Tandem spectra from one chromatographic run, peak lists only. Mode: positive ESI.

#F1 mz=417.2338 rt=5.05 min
81.0415 | 171; 95.0589 | 271; 98.9579 | 420; 109.0762 | 144; 123.0937 | 107; 133.0790 | 138; 147.0955 | 103; 154.9891 | 1000; 245.2120 | 113; 263.2225 | 222

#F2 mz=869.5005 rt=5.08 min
98.9579 | 53; 154.9899 | 435; 173.0019 | 109; 245.2118 | 180; 246.2155 | 48; 263.2240 | 578; 264.2272 | 108; 337.2643 | 1000; 338.2677 | 263; 417.2353 | 169

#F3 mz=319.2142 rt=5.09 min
95.0596 | 46; 109.0398 | 111; 123.0570 | 501; 135.0583 | 77; 149.0747 | 41; 179.1242 | 1000; 180.1276 | 69; 265.1668 | 300; 303.2205 | 40

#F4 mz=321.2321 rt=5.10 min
95.0594 | 45; 107.0606 | 42; 109.0402 | 126; 123.0572 | 448; 124.0605 | 41; 135.0585 | 88; 179.1243 | 1000; 180.1281 | 104; 265.1668 | 243; 321.2315 | 268

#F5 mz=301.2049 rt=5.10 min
163.0549 | 154; 171.0613 | 133; 187.0936 | 498; 189.0725 | 284; 213.1117 | 165; 215.0904 | 644; 225.1115 | 129; 249.1495 | 119; 259.1556 | 210; 301.2047 | 1000

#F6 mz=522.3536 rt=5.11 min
104.0819 | 223; 124.9770 | 58; 184.0548 | 1000; 185.0578 | 51; 236.1332 | 48; 433.2883 | 104; 504.3408 | 42; 522.3541 | 134

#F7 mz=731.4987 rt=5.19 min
151.0901 | 151; 153.0809 | 214; 277.2036 | 1000; 278.2075 | 163; 295.2151 | 164; 487.3878 | 316; 488.3882 | 109; 505.3958 | 229; 506.4015 | 92; 731.4962 | 136

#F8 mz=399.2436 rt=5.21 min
83.0583 | 161; 98.9581 | 550; 101.0697 | 348; 124.9765 | 225; 142.9883 | 424; 199.0556 | 1000; 212.1039 | 65; 299.1514 | 164; 396.3010 | 60; 397.3014 | 89

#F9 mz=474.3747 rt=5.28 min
144.0791 | 45; 236.1342 | 1000; 237.1373 | 116; 456.3625 | 148; 457.3665 | 57; 474.3748 | 716

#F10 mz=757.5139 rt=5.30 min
136.0536 | 202; 153.0816 | 670; 154.0660 | 152; 199.0904 | 203; 513.4024 | 1000; 514.4059 | 371; 531.4134 | 910; 532.4164 | 351; 711.5077 | 93; 757.5145 | 519

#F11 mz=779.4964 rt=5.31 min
153.0814 | 11; 513.4022 | 10; 514.4064 | 14; 515.4090 | 8; 531.4132 | 8; 532.4154 | 13; 533.4202 | 11; 758.5182 | 7; 759.5200 | 17; 779.4968 | 1000

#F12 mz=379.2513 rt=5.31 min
82.0374 | 137; 125.0837 | 180; 128.0477 | 108; 136.0534 | 358; 153.0814 | 1000; 154.0659 | 69; 154.0838 | 85; 199.0903 | 637; 200.0938 | 60

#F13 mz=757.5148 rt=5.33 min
136.0532 | 249; 153.0814 | 750; 154.0656 | 169; 184.0551 | 78; 199.0901 | 233; 513.4017 | 1000; 514.4051 | 354; 531.4130 | 734; 532.4166 | 283; 757.5125 | 368

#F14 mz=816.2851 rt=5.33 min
91.0275 | 87; 291.0535 | 134; 309.0650 | 1000; 310.0685 | 200; 321.0662 | 53; 399.1158 | 195; 400.1190 | 54

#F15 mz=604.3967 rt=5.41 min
170.1344 | 1000; 171.1378 | 114; 210.0362 | 64; 337.2638 | 571; 338.2672 | 115; 472.2774 | 52; 604.3975 | 53

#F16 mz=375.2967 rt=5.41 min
157.0809 | 295; 195.0969 | 211; 209.1156 | 261; 221.1164 | 153; 223.1334 | 226; 235.1328 | 457; 249.1490 | 609; 250.1569 | 610; 251.1647 | 372; 375.2961 | 1000

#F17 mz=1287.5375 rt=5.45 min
155.0499 | 198; 156.0536 | 35; 215.0756 | 43; 241.0932 | 58; 301.1175 | 67; 625.2469 | 35; 711.2825 | 26; 771.3094 | 32; 797.3294 | 28; 1287.5383 | 1000

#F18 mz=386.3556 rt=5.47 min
130.0988 | 202; 153.0813 | 291; 199.0886 | 182; 252.2544 | 160; 264.2544 | 190; 270.2675 | 312; 282.2678 | 1000; 283.2687 | 150; 300.2781 | 745; 386.3546 | 180

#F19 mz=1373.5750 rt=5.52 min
155.0497 | 293; 156.0528 | 62; 215.0744 | 50; 241.0928 | 43; 301.1162 | 57; 327.1380 | 51; 711.2824 | 45; 797.3274 | 31; 883.3579 | 30; 1373.5747 | 1000

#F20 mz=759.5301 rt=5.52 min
136.0529 | 129; 153.0816 | 365; 154.0665 | 93; 184.0553 | 1000; 199.0902 | 159; 515.4165 | 607; 516.4196 | 261; 533.4290 | 540; 534.4343 | 196; 759.5221 | 291

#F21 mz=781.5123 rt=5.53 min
155.0493 | 56; 184.0549 | 1000; 337.2641 | 47; 483.3162 | 256; 484.3195 | 115; 779.4997 | 69; 781.5099 | 578

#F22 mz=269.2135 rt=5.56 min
117.0455 | 195; 129.0467 | 314; 131.0627 | 317; 143.0638 | 509; 145.0793 | 271; 157.0808 | 256; 171.0976 | 479; 173.1125 | 380; 185.1142 | 1000; 199.1306 | 400

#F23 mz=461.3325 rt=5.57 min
82.0378 | 208; 95.0596 | 79; 125.0838 | 216; 128.0475 | 158; 136.0525 | 254; 153.0817 | 974; 154.0846 | 146; 199.0899 | 1000; 200.0918 | 123; 458.3367 | 84

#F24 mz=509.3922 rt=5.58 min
135.0941 | 141; 153.0810 | 611; 199.0908 | 1000; 200.0927 | 125; 211.1319 | 314; 212.1366 | 138; 253.1815 | 135; 467.3078 | 252; 491.3778 | 161; 507.3053 | 131

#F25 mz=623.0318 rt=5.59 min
331.9436 | 90; 393.9643 | 174; 413.9737 | 102; 415.9638 | 129; 455.9798 | 189; 475.9887 | 155; 477.9841 | 325; 540.0031 | 777; 558.0162 | 259; 623.0306 | 1000

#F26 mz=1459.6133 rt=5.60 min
155.0498 | 245; 156.0518 | 49; 215.0747 | 48; 241.0927 | 61; 301.1160 | 46; 327.1352 | 34; 387.1586 | 32; 539.2088 | 37; 711.2810 | 36; 1459.6122 | 1000

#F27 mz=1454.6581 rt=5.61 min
155.0493 | 1000; 215.0733 | 195; 241.0930 | 217; 301.1180 | 234; 327.1336 | 139; 345.1440 | 91; 387.1608 | 121; 413.1744 | 116; 473.1923 | 120; 1454.6538 | 94

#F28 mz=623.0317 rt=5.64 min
331.9431 | 79; 393.9634 | 131; 415.9658 | 115; 455.9795 | 147; 475.9887 | 167; 477.9849 | 288; 540.0033 | 758; 541.0079 | 107; 558.0151 | 250; 623.0309 | 1000

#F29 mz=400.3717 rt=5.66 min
144.1166 | 307; 252.2540 | 121; 254.2704 | 97; 264.2549 | 192; 270.2682 | 163; 282.2671 | 1000; 283.2705 | 186; 300.2778 | 695; 301.2833 | 96; 400.3708 | 192

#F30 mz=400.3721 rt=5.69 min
144.1157 | 351; 254.2673 | 173; 264.2606 | 104; 270.2657 | 317; 282.2664 | 1000; 283.2710 | 235; 300.2774 | 574; 301.2817 | 189; 326.2389 | 203; 400.3724 | 230

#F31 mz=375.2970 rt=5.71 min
157.0798 | 325; 195.0991 | 283; 209.1171 | 309; 223.1311 | 334; 234.1247 | 148; 235.1324 | 639; 249.1491 | 731; 250.1570 | 744; 251.1640 | 403; 375.2971 | 1000

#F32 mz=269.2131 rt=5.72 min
129.0464 | 364; 131.0621 | 510; 143.0638 | 663; 145.0795 | 194; 157.0804 | 188; 171.0972 | 285; 173.1131 | 533; 183.0985 | 172; 185.1136 | 1000; 199.1306 | 283

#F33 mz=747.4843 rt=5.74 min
149.1116 | 112; 277.2040 | 234; 337.2658 | 160; 491.3697 | 528; 492.3731 | 194; 531.4019 | 1000; 532.4053 | 391; 613.4811 | 465; 614.4871 | 193; 631.4951 | 219

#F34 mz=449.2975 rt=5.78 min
105.0449 | 41; 123.0925 | 43; 133.0789 | 57; 135.0970 | 49; 147.0977 | 41; 151.0913 | 40; 154.9914 | 47; 173.1120 | 85; 263.2249 | 43; 449.2980 | 1000

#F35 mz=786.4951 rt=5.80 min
180.1196 | 61; 184.0550 | 1000; 185.0575 | 81; 294.1354 | 78; 337.2641 | 159; 352.2404 | 459; 353.2415 | 127; 370.2503 | 68; 450.2198 | 105; 786.4954 | 243

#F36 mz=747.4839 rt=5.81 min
263.2236 | 156; 277.2042 | 276; 337.2651 | 149; 491.3688 | 1000; 492.3723 | 355; 531.4031 | 371; 532.4039 | 143; 613.4805 | 309; 614.4888 | 177; 631.4937 | 129

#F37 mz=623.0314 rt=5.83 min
331.9443 | 95; 393.9646 | 123; 413.9689 | 110; 415.9663 | 144; 455.9833 | 145; 475.9893 | 165; 477.9855 | 354; 540.0033 | 785; 558.0155 | 271; 623.0311 | 1000

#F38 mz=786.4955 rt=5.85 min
184.0548 | 1000; 185.0578 | 61; 294.1346 | 121; 337.2648 | 182; 352.2398 | 722; 353.2428 | 200; 370.2511 | 146; 450.2196 | 103; 630.4133 | 71; 786.4960 | 346

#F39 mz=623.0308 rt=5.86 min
331.9451 | 98; 393.9619 | 177; 413.9718 | 147; 415.9638 | 111; 455.9812 | 125; 475.9879 | 156; 477.9837 | 281; 540.0028 | 824; 558.0126 | 210; 623.0322 | 1000

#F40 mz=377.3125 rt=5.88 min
107.0604 | 78; 149.1113 | 113; 157.0804 | 1000; 158.0839 | 88; 159.0964 | 519; 171.0964 | 84; 197.1156 | 76; 252.1725 | 83; 253.1796 | 77; 377.3121 | 671

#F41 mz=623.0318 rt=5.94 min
393.9648 | 153; 413.9701 | 112; 415.9625 | 95; 455.9828 | 165; 475.9920 | 166; 477.9843 | 314; 540.0036 | 855; 541.0067 | 93; 558.0147 | 298; 623.0302 | 1000

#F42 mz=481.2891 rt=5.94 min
109.0766 | 95; 123.0929 | 69; 135.0962 | 89; 159.1007 | 75; 347.1771 | 233; 355.2160 | 475; 356.2165 | 69; 479.2717 | 127; 479.3072 | 326; 481.2879 | 1000

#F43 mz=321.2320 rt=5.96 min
81.0430 | 84; 93.0434 | 93; 109.0403 | 87; 119.0632 | 98; 123.0561 | 271; 137.0762 | 85; 179.1238 | 1000; 180.1291 | 141; 265.1653 | 90; 321.2319 | 447

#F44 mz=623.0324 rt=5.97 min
393.9622 | 133; 415.9693 | 93; 455.9822 | 181; 475.9899 | 160; 477.9842 | 272; 511.2476 | 127; 540.0054 | 801; 541.0080 | 97; 558.0115 | 223; 623.0311 | 1000

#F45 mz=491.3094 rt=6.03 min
193.1020 | 71; 321.1933 | 73; 337.1703 | 93; 339.1835 | 81; 355.1771 | 83; 451.3140 | 234; 452.3146 | 104; 489.2948 | 325; 489.3838 | 229; 491.3080 | 1000

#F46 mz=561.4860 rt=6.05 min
109.0753 | 90; 125.0846 | 52; 136.0515 | 70; 153.0811 | 513; 182.0641 | 52; 199.0901 | 1000; 200.0943 | 81; 467.3675 | 208; 545.4244 | 73; 559.3393 | 55

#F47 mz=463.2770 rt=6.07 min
355.2154 | 391; 356.2188 | 104; 357.2234 | 17; 447.2864 | 20; 463.2767 | 1000

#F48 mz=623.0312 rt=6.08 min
393.9620 | 107; 413.9705 | 70; 415.9653 | 117; 455.9818 | 108; 475.9906 | 140; 477.9838 | 280; 540.0029 | 680; 541.0082 | 93; 558.0135 | 191; 623.0314 | 1000

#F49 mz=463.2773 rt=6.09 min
355.2156 | 484; 356.2193 | 121; 463.2769 | 1000

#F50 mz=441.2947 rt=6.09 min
69.0407 | 221; 83.0573 | 191; 125.1102 | 380; 161.0761 | 196; 163.0924 | 357; 191.0886 | 345; 217.1435 | 282; 245.1394 | 359; 315.2206 | 1000; 316.2260 | 168

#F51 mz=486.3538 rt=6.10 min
83.0578 | 110; 125.1091 | 232; 163.0909 | 69; 191.0885 | 167; 217.1413 | 71; 245.1387 | 188; 253.1812 | 97; 315.2211 | 1000; 316.2242 | 237; 337.1673 | 52

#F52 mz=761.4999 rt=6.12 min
184.0549 | 982; 277.2028 | 131; 337.2650 | 116; 491.3688 | 1000; 492.3721 | 331; 531.4038 | 169; 545.4177 | 657; 546.4218 | 260; 613.4808 | 376; 614.4856 | 183

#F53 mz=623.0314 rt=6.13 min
393.9619 | 190; 413.9703 | 128; 415.9698 | 94; 455.9814 | 163; 475.9892 | 154; 477.9838 | 334; 540.0041 | 767; 541.0043 | 90; 558.0185 | 239; 623.0318 | 1000

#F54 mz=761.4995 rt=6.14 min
184.0549 | 1000; 277.2031 | 129; 337.2633 | 112; 491.3695 | 804; 492.3724 | 302; 531.4026 | 119; 545.4170 | 674; 546.4218 | 266; 613.4824 | 371; 614.4872 | 164

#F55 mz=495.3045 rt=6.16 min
355.2162 | 400; 356.2198 | 82; 493.3246 | 23; 495.3048 | 1000

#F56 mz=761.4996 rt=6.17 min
184.0548 | 759; 263.2234 | 122; 277.2041 | 128; 337.2640 | 128; 491.3692 | 1000; 492.3736 | 364; 545.4185 | 496; 546.4206 | 212; 613.4811 | 379; 614.4864 | 189

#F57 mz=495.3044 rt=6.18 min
355.2163 | 606; 356.2176 | 140; 493.3252 | 57; 495.3037 | 1000

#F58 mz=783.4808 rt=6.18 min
184.0550 | 1000; 185.0585 | 66; 685.5030 | 186; 686.5059 | 96; 783.4835 | 116

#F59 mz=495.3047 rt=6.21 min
109.0742 | 135; 322.1745 | 229; 325.2066 | 113; 355.2144 | 522; 357.1887 | 114; 359.1722 | 126; 363.2045 | 248; 492.3147 | 117; 493.3258 | 837; 495.3068 | 1000

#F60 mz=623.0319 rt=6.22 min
393.9620 | 143; 413.9710 | 71; 415.9644 | 131; 455.9814 | 113; 475.9905 | 136; 477.9859 | 264; 540.0035 | 840; 541.0079 | 76; 558.0151 | 236; 623.0310 | 1000

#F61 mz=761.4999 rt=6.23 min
184.0547 | 1000; 185.0583 | 55; 491.3693 | 475; 492.3730 | 149; 613.4808 | 116; 614.4870 | 54; 671.5227 | 138; 672.5272 | 90; 758.5867 | 101; 759.5922 | 67

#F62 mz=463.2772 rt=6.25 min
131.0226 | 16; 355.2152 | 337; 356.2189 | 88; 463.2769 | 1000

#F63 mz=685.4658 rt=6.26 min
137.0388 | 56; 249.1336 | 130; 285.2086 | 26; 317.1997 | 40; 335.2114 | 49; 391.2421 | 29; 585.4160 | 87; 589.4815 | 47; 683.4506 | 27; 685.4665 | 1000

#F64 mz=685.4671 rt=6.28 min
137.0376 | 242; 221.1387 | 70; 249.1341 | 622; 250.1379 | 119; 267.1465 | 104; 317.1972 | 77; 335.2099 | 66; 585.4150 | 383; 586.4178 | 149; 685.4672 | 1000

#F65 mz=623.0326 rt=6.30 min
331.9434 | 80; 351.9540 | 88; 393.9630 | 208; 415.9667 | 120; 455.9844 | 117; 475.9869 | 155; 477.9840 | 332; 540.0038 | 844; 558.0143 | 277; 623.0317 | 1000

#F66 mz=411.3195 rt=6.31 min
173.0771 | 1000; 174.0807 | 165; 175.0929 | 222; 191.0881 | 871; 192.0920 | 154; 213.1107 | 65; 215.1275 | 96; 393.3075 | 137; 394.3128 | 54; 411.3187 | 70

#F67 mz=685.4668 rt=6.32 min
137.0380 | 99; 249.1349 | 190; 269.1646 | 68; 317.1988 | 109; 337.2641 | 223; 353.2216 | 89; 531.4000 | 73; 585.4141 | 121; 683.4493 | 176; 685.4647 | 1000

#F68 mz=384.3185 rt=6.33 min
105.0449 | 1000; 106.0486 | 140; 122.0726 | 275; 133.0796 | 41; 148.0543 | 80; 190.1036 | 44; 204.1209 | 69; 218.1387 | 44; 384.3196 | 135

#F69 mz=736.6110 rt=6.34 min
236.1329 | 115; 317.2365 | 55; 474.3758 | 356; 475.3746 | 81; 480.3632 | 42; 498.3772 | 108; 499.3765 | 52; 597.4881 | 364; 598.4913 | 120; 736.6109 | 1000

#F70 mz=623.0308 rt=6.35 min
331.9418 | 98; 393.9626 | 203; 415.9673 | 129; 455.9821 | 155; 475.9891 | 134; 477.9854 | 304; 540.0032 | 886; 541.0093 | 109; 558.0168 | 199; 623.0325 | 1000

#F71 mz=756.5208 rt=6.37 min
135.0942 | 42; 184.0551 | 343; 261.2088 | 52; 317.2373 | 82; 337.2657 | 43; 597.4869 | 1000; 598.4911 | 449; 599.4935 | 129

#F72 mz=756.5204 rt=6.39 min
184.0549 | 568; 261.2072 | 63; 263.2214 | 41; 317.2363 | 97; 337.2646 | 49; 597.4879 | 1000; 598.4906 | 470; 599.4965 | 101; 655.4817 | 59

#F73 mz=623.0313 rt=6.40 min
351.9490 | 84; 393.9623 | 149; 415.9684 | 106; 455.9833 | 132; 475.9897 | 183; 477.9847 | 240; 540.0044 | 810; 541.0041 | 132; 558.0154 | 229; 623.0311 | 1000

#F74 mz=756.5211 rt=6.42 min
179.1246 | 64; 184.0546 | 627; 277.2039 | 116; 317.2376 | 85; 337.2643 | 67; 597.4872 | 1000; 598.4915 | 441; 599.4961 | 123; 613.4811 | 349; 614.4853 | 163

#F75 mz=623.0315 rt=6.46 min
331.9460 | 89; 393.9610 | 94; 415.9670 | 104; 455.9854 | 128; 475.9910 | 143; 477.9869 | 280; 540.0054 | 805; 541.0127 | 94; 558.0157 | 248; 623.0319 | 1000

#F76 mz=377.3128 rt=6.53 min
149.1117 | 153; 157.0804 | 1000; 158.0848 | 212; 159.0963 | 533; 171.0979 | 98; 211.1289 | 97; 249.1460 | 89; 250.1602 | 98; 375.2989 | 205; 377.3123 | 543

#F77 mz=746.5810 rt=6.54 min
276.2572 | 183; 294.2696 | 211; 491.3677 | 268; 531.3992 | 328; 532.4033 | 141; 548.5017 | 172; 566.5078 | 200; 613.4785 | 296; 614.4875 | 160; 653.4744 | 1000

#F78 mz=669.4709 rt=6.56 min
269.2113 | 52; 317.1965 | 120; 318.2011 | 41; 337.2652 | 38; 373.2262 | 64; 569.4546 | 32; 575.4993 | 41; 666.4998 | 62; 667.4520 | 97; 669.4706 | 1000

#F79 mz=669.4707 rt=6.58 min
173.1123 | 22; 269.2159 | 33; 317.1983 | 153; 318.2008 | 37; 373.2274 | 90; 374.2310 | 27; 575.4993 | 49; 666.4995 | 22; 667.4541 | 436; 669.4708 | 1000

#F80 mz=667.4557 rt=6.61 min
179.1237 | 9; 277.2028 | 12; 317.1989 | 164; 318.2015 | 39; 351.2488 | 11; 373.2276 | 114; 374.2291 | 22; 665.4377 | 8; 665.4918 | 9; 667.4556 | 1000

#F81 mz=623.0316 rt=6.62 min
331.9443 | 85; 393.9651 | 173; 413.9696 | 116; 415.9634 | 126; 455.9823 | 169; 475.9897 | 190; 477.9838 | 291; 540.0018 | 864; 558.0168 | 266; 623.0311 | 1000

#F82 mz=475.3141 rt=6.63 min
321.1714 | 1000; 322.1753 | 261; 325.2036 | 75; 339.1832 | 403; 340.1848 | 146

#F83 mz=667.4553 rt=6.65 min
283.1943 | 13; 317.1987 | 118; 318.1990 | 24; 373.2263 | 85; 374.2307 | 21; 622.0320 | 11; 664.4391 | 39; 664.9320 | 16; 665.4414 | 24; 667.4559 | 1000

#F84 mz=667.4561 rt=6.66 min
277.2018 | 11; 283.1964 | 12; 317.1977 | 128; 318.2033 | 29; 373.2273 | 99; 374.2288 | 22; 664.4365 | 12; 664.4720 | 17; 665.4564 | 37; 667.4553 | 1000

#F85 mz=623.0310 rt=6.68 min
393.9650 | 149; 413.9725 | 100; 415.9662 | 99; 455.9814 | 121; 475.9871 | 147; 477.9866 | 255; 540.0037 | 698; 558.0114 | 234; 620.4122 | 112; 623.0320 | 1000

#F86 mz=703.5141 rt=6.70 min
244.2134 | 71; 259.2296 | 93; 262.2394 | 111; 276.2560 | 458; 277.2591 | 111; 367.2380 | 115; 502.4579 | 174; 520.4714 | 87; 603.5316 | 81; 703.5144 | 1000

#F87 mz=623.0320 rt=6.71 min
393.9629 | 176; 413.9705 | 106; 415.9638 | 107; 455.9802 | 134; 475.9926 | 159; 477.9855 | 356; 540.0049 | 865; 541.0062 | 103; 558.0170 | 281; 623.0308 | 1000

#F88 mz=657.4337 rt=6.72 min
123.0934 | 22; 269.2149 | 35; 321.1587 | 91; 357.1951 | 25; 377.1864 | 41; 507.3037 | 29; 523.2994 | 60; 639.4586 | 37; 655.4080 | 31; 657.4351 | 1000

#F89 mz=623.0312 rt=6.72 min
351.9511 | 82; 393.9657 | 120; 415.9682 | 126; 455.9811 | 132; 475.9893 | 178; 477.9839 | 367; 540.0032 | 866; 541.0082 | 105; 558.0163 | 236; 623.0318 | 1000

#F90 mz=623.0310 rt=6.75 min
393.9640 | 184; 413.9703 | 117; 415.9672 | 94; 455.9833 | 165; 475.9879 | 144; 477.9852 | 331; 540.0020 | 829; 541.0073 | 104; 558.0146 | 293; 623.0321 | 1000

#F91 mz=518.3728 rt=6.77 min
249.0553 | 44; 305.1188 | 256; 306.1234 | 52; 361.1843 | 1000; 362.1864 | 284; 417.2498 | 561; 418.2514 | 149; 473.3136 | 195; 474.3177 | 81

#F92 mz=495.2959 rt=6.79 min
79.0208 | 61; 83.0196 | 95; 137.1112 | 79; 187.0937 | 104; 188.0979 | 55; 315.1867 | 310; 357.1935 | 118; 492.3225 | 62; 493.3297 | 131; 495.2959 | 1000

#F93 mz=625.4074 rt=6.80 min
289.1294 | 65; 477.9839 | 57; 540.0027 | 125; 622.0284 | 1000; 623.0319 | 235; 625.4063 | 370

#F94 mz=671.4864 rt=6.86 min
267.1979 | 20; 335.2103 | 168; 336.2134 | 55; 391.2399 | 31; 571.4705 | 31; 572.4742 | 19; 575.5049 | 51; 668.4661 | 25; 669.4672 | 61; 671.4868 | 1000

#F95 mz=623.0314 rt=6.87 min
331.9443 | 103; 393.9618 | 169; 413.9706 | 124; 415.9661 | 126; 475.9895 | 143; 477.9827 | 301; 540.0018 | 843; 541.0062 | 107; 558.0148 | 253; 623.0306 | 1000

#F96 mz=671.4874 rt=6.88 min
335.2097 | 171; 336.2154 | 38; 337.2658 | 19; 391.2374 | 46; 392.2426 | 12; 531.3617 | 21; 571.4700 | 14; 575.5035 | 26; 669.4686 | 18; 671.4866 | 1000

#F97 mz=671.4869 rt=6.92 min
335.2092 | 140; 336.2133 | 25; 337.2639 | 19; 338.2692 | 8; 391.2397 | 46; 531.3653 | 15; 532.3673 | 9; 575.5053 | 20; 669.4574 | 8; 671.4864 | 1000

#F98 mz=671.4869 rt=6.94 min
335.2103 | 114; 336.2142 | 26; 337.2633 | 20; 391.2378 | 50; 392.2405 | 14; 531.3629 | 8; 533.4199 | 9; 575.4989 | 15; 669.4664 | 10; 671.4863 | 1000

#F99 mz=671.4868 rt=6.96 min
267.1988 | 16; 319.2171 | 28; 335.2094 | 112; 336.2151 | 24; 337.2656 | 26; 391.2372 | 58; 392.2436 | 13; 575.5048 | 15; 669.4714 | 73; 671.4871 | 1000

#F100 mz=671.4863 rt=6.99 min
319.2165 | 42; 333.1932 | 117; 575.5020 | 62; 669.4697 | 1000; 671.4836 | 347

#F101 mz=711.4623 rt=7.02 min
135.0948 | 80; 179.1238 | 412; 277.2036 | 487; 278.2077 | 131; 337.2635 | 69; 351.2431 | 123; 599.5007 | 76; 613.4816 | 1000; 614.4860 | 398; 615.4926 | 117

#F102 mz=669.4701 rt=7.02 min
271.2305 | 27; 319.2178 | 49; 333.1923 | 170; 334.1973 | 38; 335.2056 | 27; 337.2646 | 47; 389.2184 | 61; 575.5037 | 86; 650.6146 | 39; 669.4709 | 1000

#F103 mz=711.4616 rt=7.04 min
99.0542 | 69; 135.0957 | 92; 179.1235 | 417; 277.2039 | 613; 278.2076 | 128; 295.2153 | 97; 351.2434 | 109; 613.4824 | 1000; 614.4872 | 444; 615.4883 | 95

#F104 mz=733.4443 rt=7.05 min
120.9422 | 65; 597.4857 | 156; 598.4924 | 71; 619.4678 | 240; 620.4767 | 82; 635.4652 | 1000; 636.4675 | 429; 637.4721 | 106; 717.4487 | 147; 733.4437 | 246

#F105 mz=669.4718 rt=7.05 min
121.0762 | 51; 319.2178 | 126; 333.1918 | 108; 335.2079 | 60; 389.2256 | 55; 425.2259 | 45; 575.5032 | 107; 650.6110 | 73; 667.4476 | 47; 669.4706 | 1000

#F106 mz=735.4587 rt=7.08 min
120.9417 | 72; 597.4840 | 78; 619.4667 | 126; 620.4707 | 70; 635.4649 | 1000; 636.4688 | 479; 637.4713 | 94; 693.4539 | 111; 717.4480 | 76; 733.4471 | 300

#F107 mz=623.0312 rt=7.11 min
289.9296 | 75; 393.9639 | 114; 413.9689 | 102; 415.9645 | 113; 455.9802 | 117; 475.9894 | 180; 477.9826 | 310; 540.0035 | 802; 558.0128 | 196; 623.0321 | 1000

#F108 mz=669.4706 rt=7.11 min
109.0775 | 44; 123.0953 | 28; 280.2528 | 24; 333.1940 | 151; 334.1993 | 29; 389.2206 | 58; 425.2248 | 31; 583.4002 | 28; 666.4647 | 56; 669.4711 | 1000

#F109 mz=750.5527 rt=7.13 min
496.3218 | 6; 750.5526 | 1000

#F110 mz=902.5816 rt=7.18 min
188.0737 | 43; 220.0209 | 84; 263.2239 | 51; 599.5035 | 1000; 600.5059 | 438; 601.5103 | 106; 818.5350 | 54

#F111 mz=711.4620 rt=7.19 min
252.2548 | 224; 264.2556 | 1000; 277.2037 | 81; 282.2683 | 128; 506.4886 | 92; 518.4904 | 267; 520.5062 | 61; 536.5009 | 136; 613.4839 | 124; 698.5602 | 65

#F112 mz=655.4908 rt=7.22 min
173.1129 | 9; 269.2128 | 27; 270.2150 | 7; 301.2038 | 9; 319.2139 | 36; 320.2162 | 10; 337.2688 | 14; 375.2408 | 20; 653.4742 | 15; 655.4916 | 1000

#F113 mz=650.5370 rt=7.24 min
95.0586 | 153; 243.1951 | 148; 261.2079 | 438; 319.2123 | 156; 335.2487 | 553; 336.2518 | 170; 337.2637 | 1000; 338.2659 | 274; 597.4875 | 175; 615.4949 | 264

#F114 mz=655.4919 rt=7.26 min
301.2008 | 18; 303.2195 | 54; 319.2140 | 72; 337.2643 | 49; 375.2422 | 77; 376.2451 | 19; 653.4749 | 407; 655.4906 | 1000

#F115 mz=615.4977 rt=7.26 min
95.0577 | 71; 135.0930 | 86; 149.1114 | 72; 161.1107 | 81; 337.2643 | 51; 503.3728 | 62; 523.4499 | 65; 541.4611 | 66; 597.4852 | 89; 615.4960 | 1000

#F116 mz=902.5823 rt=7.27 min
188.0739 | 46; 220.0198 | 63; 263.2236 | 52; 304.0635 | 41; 599.5030 | 1000; 600.5053 | 417; 601.5060 | 129; 818.5311 | 57

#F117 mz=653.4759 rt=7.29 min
317.1984 | 96; 318.2012 | 21; 319.2130 | 11; 335.2503 | 7; 337.2645 | 19; 338.2670 | 6; 373.2261 | 37; 374.2288 | 8; 653.4749 | 1000

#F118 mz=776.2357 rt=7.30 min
184.0543 | 460; 223.0459 | 333; 281.0379 | 208; 284.9988 | 232; 299.0514 | 651; 355.0617 | 1000; 356.0619 | 463; 359.0218 | 338; 360.0209 | 192; 371.0939 | 427

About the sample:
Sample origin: Lycoperdon nigrescens
Instrument: impact HD
Sample: material: mushroom fruiting body tissue; setting: wild collected, mushroom festival, rural; extract: methanol
Dataset: Mount Pisgah Mushrooms 2019 Samples
